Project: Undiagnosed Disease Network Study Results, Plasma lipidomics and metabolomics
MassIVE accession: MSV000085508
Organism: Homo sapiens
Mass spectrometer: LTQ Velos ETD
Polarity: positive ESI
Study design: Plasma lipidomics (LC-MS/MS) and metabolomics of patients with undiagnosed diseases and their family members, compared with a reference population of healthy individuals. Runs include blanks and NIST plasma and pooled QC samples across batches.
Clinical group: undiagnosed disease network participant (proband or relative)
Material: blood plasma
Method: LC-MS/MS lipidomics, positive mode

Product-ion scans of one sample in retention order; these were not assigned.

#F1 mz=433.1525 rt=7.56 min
415.387 3
414.483 2
377.817 3
377.054 100
335.165 80
321.037 26
279.083 29
271.204 10
244.964 8
222.989 7
215.155 10
159.104 2

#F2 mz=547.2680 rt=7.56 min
529.346 4
528.344 6
511.413 2
487.269 3
292.234 2
185.077 9
184.073 100
133.085 4
105.110 4
104.107 42

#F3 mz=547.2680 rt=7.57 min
530.353 32
529.370 100
528.341 82
511.416 4
491.078 19
488.424 3
487.390 9
486.680 2
433.458 3
417.407 2
399.317 5
184.036 21

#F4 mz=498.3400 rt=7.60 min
498.345 29
480.334 11
315.279 2
186.077 30
185.076 40
184.073 100
105.110 16
104.107 47

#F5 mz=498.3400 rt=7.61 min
480.983 3
480.319 87
479.353 100
478.391 5
186.078 6
185.065 14
184.054 40
105.142 4
104.086 10

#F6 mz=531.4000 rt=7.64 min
531.404 50
513.394 14
512.391 7
186.077 21
185.077 35
184.073 100
105.110 14
104.107 48

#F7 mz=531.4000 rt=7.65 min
513.437 64
512.476 100
511.677 5
186.064 3
185.079 10
184.043 29

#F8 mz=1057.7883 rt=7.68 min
530.402 22
529.399 99
512.392 4
511.389 19
346.333 3
258.110 3
185.077 4
184.073 100
125.000 3
104.107 57

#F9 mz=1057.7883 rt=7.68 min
632.488 31
543.408 7
530.290 3
529.343 100
511.406 15

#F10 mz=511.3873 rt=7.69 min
511.388 100
453.319 3
452.315 15
316.323 1
272.297 1
184.073 2
181.026 2
166.063 1
163.016 4
125.000 2

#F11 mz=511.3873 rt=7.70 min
453.204 3
452.353 100
451.723 10

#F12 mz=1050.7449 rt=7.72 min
529.398 57
522.355 56
511.388 11
504.345 10
258.110 3
184.073 100
124.999 2
104.107 59

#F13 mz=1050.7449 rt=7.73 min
991.735 2
632.524 35
625.460 35
543.519 7
536.383 6
529.399 99
528.440 4
523.273 3
522.348 100
511.411 16
504.377 16

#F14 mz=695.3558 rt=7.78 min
687.615 18
686.810 16
679.554 31
678.570 99
677.258 54
674.825 23
638.361 23
637.312 100
635.608 17
621.169 17
593.183 22
556.030 47
308.290 19
184.057 19

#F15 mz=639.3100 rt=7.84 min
639.311 16
583.247 100
582.245 28
527.185 31
526.183 17
525.177 3
471.123 3
470.121 2
395.090 7
394.089 9
393.086 5
339.027 2
338.026 4
337.023 3

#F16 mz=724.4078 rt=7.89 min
707.583 17
706.620 17
705.547 5
690.661 4
675.586 5
666.393 4
665.516 13
664.615 5
642.558 3
638.972 3
638.347 100
637.334 12
621.416 9
576.574 3

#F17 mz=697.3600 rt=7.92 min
681.807 2
680.496 8
679.486 16
666.859 3
660.466 4
659.422 17
639.352 2
638.436 8
637.351 100
636.444 4
629.054 2
531.643 3
309.347 3

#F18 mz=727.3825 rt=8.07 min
669.330 100
613.268 86
557.206 20
483.223 3
461.685 3
450.868 3
392.817 3
369.181 35
359.098 3
339.168 3
314.178 4
313.123 4
227.992 3
159.973 3

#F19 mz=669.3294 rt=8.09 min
669.331 46
613.268 97
557.206 55
501.144 4
383.198 3
369.182 100
353.187 3
339.172 3
313.120 30
283.109 11
245.094 7
227.047 3
189.031 3
181.026 17

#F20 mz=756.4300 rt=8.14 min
756.433 18
669.330 100
613.267 41
568.022 4
557.211 6
369.183 9
307.214 4
163.842 4
163.028 4
134.937 5
133.086 18
130.092 4
103.968 4
96.915 4

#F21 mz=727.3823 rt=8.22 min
727.386 8
717.363 5
669.330 100
613.268 74
557.207 17
544.280 5
487.150 5
480.518 4
465.022 6
369.181 30
340.854 5
223.201 4
105.894 6
104.095 4

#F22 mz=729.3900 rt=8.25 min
671.330 100
622.634 15
615.274 74
614.274 32
551.844 15
485.673 15
370.182 15
348.243 14
330.880 15
308.016 15
293.074 15
184.072 33
143.184 17
117.981 14

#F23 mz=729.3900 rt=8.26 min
718.251 6
714.163 7
712.602 5
711.610 10
710.809 6
694.469 2
693.356 10
685.286 2
671.390 100
670.401 18
669.250 14
647.425 6
631.463 3
626.292 3

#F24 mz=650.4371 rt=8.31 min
633.432 30
632.410 6
590.334 2
530.408 3
466.330 6
307.305 8
183.999 100

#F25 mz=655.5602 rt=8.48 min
637.412 7
599.250 3
573.414 7
543.191 4
395.207 3
377.197 14
375.183 39
373.165 12
359.190 2
357.173 3
301.211 100
301.141 12
104.992 11

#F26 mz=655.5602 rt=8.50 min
639.546 10
638.412 15
637.381 24
599.319 20
597.403 14
595.386 5
574.521 6
573.451 32
377.216 31
375.177 100
374.210 12
373.284 10
352.384 10
301.119 59

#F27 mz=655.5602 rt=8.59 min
653.595 5
638.455 10
637.501 28
614.296 4
599.283 16
597.492 11
596.723 4
574.364 6
573.479 28
377.201 20
375.118 100
374.108 19
373.170 13
301.167 80

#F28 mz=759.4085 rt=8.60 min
701.357 14
401.208 100
301.209 5
284.266 15
283.263 31
282.051 6
281.051 8
245.093 17
241.062 10
221.084 5
185.076 5
184.073 55
164.920 8
149.044 5

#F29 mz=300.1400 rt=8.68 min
283.349 100
282.316 37
281.280 2
272.198 3
264.206 5
258.182 3
257.125 2
244.126 7
240.191 8
225.229 3
183.077 3

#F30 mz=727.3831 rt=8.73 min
718.029 18
710.441 13
709.174 53
691.244 35
669.420 84
668.646 26
667.338 40
666.257 18
645.453 30
642.413 15
641.607 13
624.088 19
328.214 28
327.186 100

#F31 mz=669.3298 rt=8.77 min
669.330 42
613.268 94
557.206 54
501.143 4
383.197 4
369.182 100
353.187 3
339.172 3
313.120 32
283.109 12
245.094 8
227.047 3
189.031 3
181.026 18

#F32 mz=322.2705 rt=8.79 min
322.370 1
322.354 1
322.271 100
322.214 12
322.171 1
322.146 1
321.210 55
321.164 4

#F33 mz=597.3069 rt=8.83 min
580.571 6
579.494 100
578.522 26
561.442 6
553.505 6
544.496 16
539.318 9
537.167 14
515.275 6
497.394 8
455.319 7
421.253 6
404.441 28
403.361 13

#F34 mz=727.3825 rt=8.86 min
483.077 5
345.905 6
335.970 5
328.231 22
327.226 100
303.935 6
301.313 5
300.227 6
276.991 4
199.001 5
195.895 5

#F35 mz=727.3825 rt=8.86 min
718.278 13
710.461 9
709.502 20
698.588 5
691.337 7
669.302 30
668.538 9
667.378 15
645.215 11
586.144 5
551.433 5
329.236 5
328.215 30
327.251 100

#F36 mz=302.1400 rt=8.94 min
302.144 100
245.078 1

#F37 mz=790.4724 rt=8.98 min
773.594 100
772.666 50
771.770 9
754.468 11
732.456 16
731.391 8
730.474 20
729.753 9
708.481 27
707.515 60
605.661 67
591.453 43
547.469 10
546.298 22

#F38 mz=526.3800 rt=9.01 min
526.376 25
508.366 11
507.363 4
186.077 21
185.077 34
184.073 100
105.110 12
104.107 42

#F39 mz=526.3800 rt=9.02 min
509.053 2
508.389 72
507.429 100
506.451 3
186.096 4
185.085 11
184.089 30

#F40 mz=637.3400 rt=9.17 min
637.341 95
581.280 100
525.218 25
353.188 96
297.125 12
241.062 8
239.083 2
229.099 2
165.031 13

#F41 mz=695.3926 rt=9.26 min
695.389 36
676.404 3
673.160 3
637.340 100
581.279 31
414.286 3
353.187 16
327.226 4
308.269 4
307.264 3
199.132 3
184.073 13
133.085 3
128.953 3

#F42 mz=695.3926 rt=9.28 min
695.392 12
686.968 2
678.480 5
677.441 7
637.321 100
635.313 6
613.300 2

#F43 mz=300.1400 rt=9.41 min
283.945 13
283.319 100
282.207 69
277.038 6
272.030 15
259.076 5
258.119 5
242.133 7
240.152 15
237.981 6
225.025 9
158.111 9
154.976 4
108.028 5

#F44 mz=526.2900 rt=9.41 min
526.286 67
483.245 4
482.375 3
465.234 100
227.200 2
185.990 2
185.077 4
184.073 13
167.979 24
133.086 7
104.107 5

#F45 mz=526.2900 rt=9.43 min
517.923 3
509.369 40
508.446 17
482.340 4
466.202 3
465.201 100
327.160 17
167.875 2

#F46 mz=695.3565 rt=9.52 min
686.374 5
678.545 7
677.383 20
665.038 3
637.333 100
635.345 18
634.573 3
632.340 7
613.758 3
612.954 7
610.048 3
575.449 6
487.200 4
307.275 3

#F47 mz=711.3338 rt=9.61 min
702.961 76
696.399 26
694.487 26
693.540 49
692.871 65
681.010 28
675.308 21
653.293 74
652.664 38
651.335 100
635.076 19
629.255 28
341.674 15
306.764 21

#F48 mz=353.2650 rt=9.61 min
353.266 100
282.158 1
273.030 1
174.119 1
164.920 1
128.954 1
125.132 1
123.117 1
95.085 1

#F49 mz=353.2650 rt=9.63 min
336.334 29
335.234 100
317.389 24
295.283 13
293.126 21
283.240 12
280.891 14
279.301 45
265.249 15
253.200 12
242.984 13
197.195 20
195.107 17
165.122 15

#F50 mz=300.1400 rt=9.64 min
297.191 3
283.242 100
281.331 3
277.076 8
264.208 16
240.109 8
237.108 6
234.897 5
209.121 6
199.053 11
186.941 5
185.036 4
168.067 9
145.135 6

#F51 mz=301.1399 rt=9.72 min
301.248 1
301.233 1
301.201 1
301.144 100
301.090 1
301.075 1
301.043 1
300.995 1

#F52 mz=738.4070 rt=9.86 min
738.407 100
548.272 26
532.277 1
530.262 1
213.125 15
191.143 3

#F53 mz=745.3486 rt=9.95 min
728.605 53
727.631 100
726.916 11
724.803 3
687.339 47
686.673 5
685.494 10
684.745 4
683.619 3
663.505 6
503.364 3
357.381 3
184.131 6

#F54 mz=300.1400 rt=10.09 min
287.980 24
281.906 100
271.284 53
264.266 91
258.789 38
256.038 21
254.269 44
243.004 20
241.237 54
240.102 76
223.172 50
204.179 30
170.123 49
146.918 22

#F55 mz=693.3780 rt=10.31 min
676.427 48
675.467 81
674.544 29
657.346 8
635.376 100
634.478 11
633.392 26
631.192 9
610.762 10
595.389 25
563.276 7
415.480 8
413.225 21
184.119 10

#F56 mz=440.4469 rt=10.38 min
431.297 13
423.271 100
422.230 55
404.185 9
399.326 21
398.444 9
395.373 9
383.232 9
382.213 12
381.126 24
380.217 35
358.230 8
280.697 15
268.231 8

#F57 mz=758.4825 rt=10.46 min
699.914 6
415.039 6
359.024 6
355.068 7
341.018 12
326.968 5
299.061 9
283.262 8
281.051 27
221.084 7
184.073 100
164.920 6
155.838 5
149.011 5

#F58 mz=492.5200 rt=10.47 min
492.523 3
434.470 11
173.033 100
156.006 11
132.990 2
132.006 16
114.980 4

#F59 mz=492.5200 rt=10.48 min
474.375 5
434.428 37
433.433 7
174.052 2
172.970 100
155.943 10
131.916 11
114.943 8

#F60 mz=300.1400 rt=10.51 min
283.264 100
282.257 58
265.040 13
243.216 6
241.136 17
240.106 41
239.110 14
189.981 5
114.866 6
87.101 4

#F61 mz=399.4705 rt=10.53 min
382.236 4
381.288 31
358.362 25
353.354 4
342.972 4
340.875 4
311.306 100
299.184 93
273.244 10
255.176 32
203.036 5
199.141 16
189.051 9
129.103 7

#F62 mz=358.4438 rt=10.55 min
342.223 11
341.232 39
340.239 100
323.210 28
300.254 22
295.167 14
290.039 14
287.023 12
226.109 14
205.932 13
191.156 13
135.121 13
116.005 11
115.078 11

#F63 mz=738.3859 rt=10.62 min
729.097 22
721.493 87
720.548 26
719.728 13
680.499 26
678.516 25
657.244 12
656.457 23
653.406 22
618.364 13
548.279 100
520.275 20
465.401 15
307.334 24

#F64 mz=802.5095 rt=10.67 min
785.555 80
784.735 42
783.984 39
745.514 19
744.527 43
743.527 35
742.504 66
734.556 19
720.630 74
717.478 100
716.819 27
685.389 20
648.395 20
517.070 20

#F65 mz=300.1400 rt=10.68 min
283.221 100
282.243 16
259.083 4
255.185 22
240.834 32
239.864 10
212.069 9
199.221 7
194.071 20
164.056 6
98.118 5

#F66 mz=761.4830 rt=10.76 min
719.592 5
701.404 6
679.415 8
561.925 5
551.400 5
544.361 5
385.163 6
303.775 5
219.174 100
185.078 6
184.073 82
183.133 4
164.920 24
128.953 7

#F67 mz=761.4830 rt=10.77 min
744.395 36
743.258 18
703.316 17
701.766 10
701.086 13
688.464 16
679.307 18
676.388 7
641.542 7
632.437 7
504.942 8
219.112 100
203.165 9
184.024 6

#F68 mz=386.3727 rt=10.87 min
378.167 12
369.212 34
368.286 100
351.275 7
350.333 10
342.334 9
341.228 25
331.143 7
328.180 9
326.962 18
325.946 16
311.137 11
274.167 8
268.982 7

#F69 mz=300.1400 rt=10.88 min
283.336 100
282.276 30
272.847 10
264.225 11
258.896 25
258.220 8
245.162 11
244.052 16
242.067 18
240.122 23
235.015 8
168.122 15

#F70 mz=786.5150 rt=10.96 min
759.045 4
736.112 5
620.393 5
602.621 4
350.171 7
349.339 4
311.294 14
310.282 8
273.150 5
250.817 4
219.174 9
184.073 100
164.920 14
128.953 9

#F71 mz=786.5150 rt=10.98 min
769.496 71
768.536 46
742.375 25
729.616 20
728.351 43
727.434 30
726.434 46
705.260 34
704.270 19
701.537 28
568.263 100
350.192 68
311.316 36
184.094 44

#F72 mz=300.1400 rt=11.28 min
283.305 100
282.220 27
258.882 58
254.291 23
242.167 9
240.924 6
240.047 36
224.871 13
207.184 13
199.186 6
168.027 41
164.093 7
136.181 6
106.043 25

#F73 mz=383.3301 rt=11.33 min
383.326 100
366.339 6
365.296 49
355.342 4
327.253 4
323.315 16
301.230 3
257.239 3
253.047 5
247.238 6
229.158 4
163.143 6
159.190 3
157.192 5

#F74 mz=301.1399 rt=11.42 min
301.265 1
301.248 1
301.202 1
301.144 100
301.074 1
301.027 1
300.995 1

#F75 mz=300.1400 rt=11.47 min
283.767 19
283.149 77
282.123 50
276.935 13
271.226 39
258.958 14
242.098 15
240.137 100
205.107 10
176.172 24
168.075 13
155.134 25
138.076 20
123.083 32

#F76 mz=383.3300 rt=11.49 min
383.333 100
366.178 8
365.290 47
355.326 5
341.256 3
323.372 6
301.007 4
253.228 6
247.170 10
213.249 3
191.211 3
175.085 3
163.197 4
157.120 6

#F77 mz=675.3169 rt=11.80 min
675.309 100
658.477 2
657.533 10
645.149 2
639.548 2
631.127 3
617.386 5
615.124 5
614.344 2
601.376 2
594.091 2
593.163 2
590.112 2
488.987 3

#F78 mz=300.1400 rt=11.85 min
283.279 74
282.151 91
259.035 16
256.167 12
240.077 100
223.242 15
220.200 12
217.255 23
216.248 15
213.094 9
196.037 23
185.235 24
139.074 28
117.148 15

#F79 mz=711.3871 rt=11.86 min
647.650 22
642.645 21
639.999 22
626.421 75
625.415 47
565.544 22
458.236 36
457.232 96
454.292 100
449.483 26
241.113 22
158.126 22
133.086 72
127.012 22

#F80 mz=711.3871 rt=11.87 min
703.264 88
694.488 26
693.452 100
692.718 29
667.876 24
666.802 22
653.404 74
652.749 35
651.283 54
650.081 20
626.537 67
625.745 38
623.435 28
457.226 38

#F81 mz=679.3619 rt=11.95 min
670.648 5
663.556 12
662.548 100
661.430 37
643.395 5
623.005 12
621.358 52
620.686 18
619.502 16
618.778 12
597.750 5
596.844 5
594.406 6
309.326 6

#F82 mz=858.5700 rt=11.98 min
841.647 37
840.668 100
826.035 35
822.649 22
803.208 22
800.475 31
799.021 29
798.083 41
777.443 49
776.320 41
773.239 31
771.567 25
675.517 26
643.453 99

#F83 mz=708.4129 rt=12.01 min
699.755 10
691.534 16
690.657 28
689.576 7
665.409 7
663.692 11
655.908 7
623.624 10
622.415 100
621.345 37
566.271 4
498.230 15
323.173 4
183.856 11

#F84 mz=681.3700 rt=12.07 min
681.369 18
672.859 31
639.478 27
625.411 14
622.317 100
621.349 45
618.372 7
617.516 6
519.503 6
518.618 7
501.652 6
500.424 12
475.175 14
262.188 11

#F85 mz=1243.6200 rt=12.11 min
623.281 60
622.306 100
621.303 59
567.305 2

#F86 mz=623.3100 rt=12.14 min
623.316 100
566.249 2
435.159 11
434.156 55
433.153 36
378.094 6
377.091 6
321.028 3
296.112 3
244.997 6
223.051 2
189.164 3
148.120 3
147.116 7

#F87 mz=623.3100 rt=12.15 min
623.311 73
567.233 100
566.256 44
511.202 34
510.169 29
435.124 13
434.130 48
433.141 29
337.207 8
336.140 10
335.181 7
272.188 9
271.158 7
242.272 7

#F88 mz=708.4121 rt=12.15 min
691.585 12
689.452 9
663.434 4
651.721 13
630.427 7
626.905 4
622.402 100
621.293 35
602.017 10
597.038 5
584.705 6
431.478 5
215.059 11
179.089 5

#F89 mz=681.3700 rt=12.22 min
673.099 100
663.580 23
662.865 12
639.351 14
623.597 10
622.347 45
621.360 23
599.200 11
546.838 11
519.620 10
518.537 20
501.567 26
500.542 52
262.228 39

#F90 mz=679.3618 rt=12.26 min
672.839 8
662.584 100
661.770 44
660.992 27
633.650 5
623.878 7
621.416 20
619.481 10
597.090 12
545.525 11
539.106 22
521.176 8
343.158 13
283.183 5

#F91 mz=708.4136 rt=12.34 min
691.477 100
690.525 43
689.455 14
678.737 12
672.077 10
665.068 11
663.557 11
650.646 24
648.573 32
647.670 23
627.194 22
626.412 34
623.457 28
622.463 28
